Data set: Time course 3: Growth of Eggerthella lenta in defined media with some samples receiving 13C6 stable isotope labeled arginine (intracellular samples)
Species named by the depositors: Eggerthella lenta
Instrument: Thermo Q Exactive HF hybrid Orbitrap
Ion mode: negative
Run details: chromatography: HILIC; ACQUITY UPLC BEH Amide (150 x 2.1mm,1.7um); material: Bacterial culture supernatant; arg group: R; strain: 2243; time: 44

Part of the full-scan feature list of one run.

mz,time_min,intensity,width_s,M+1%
61.988,10.78,1.1e6,7,-
96.970,10.78,8.5e5,45,-
116.035,10.78,6.2e5,7,-
116.035,10.86,5.8e5,6,-
91.004,10.93,2.6e6,14,-
61.988,10.93,1.0e6,6,-
116.035,10.93,5.6e5,4,-
89.025,10.94,2.3e5,7,-
116.035,11.03,5.9e5,19,-
91.004,11.06,2.4e6,4,-
61.988,11.07,1.1e6,6,-
91.004,11.08,2.2e6,5,-
61.988,11.13,1.1e6,3,-
112.986,11.18,6.8e5,14,-
61.988,11.21,1.1e6,6,-
61.988,11.27,9.9e5,5,-
91.004,11.29,2.5e6,13,-
61.988,11.33,1.2e6,6,-
91.004,11.37,2.6e6,9,-
61.988,11.38,1.0e6,4,-
116.035,11.51,6.3e5,36,-
146.939,11.54,2.7e5,4,-
61.988,11.58,1.1e6,6,-
61.988,11.61,1.1e6,3,-
91.004,11.64,2.2e6,3,-
91.004,11.78,2.4e6,5,-
91.004,11.82,2.4e6,7,-
61.988,11.82,1.2e6,11,-
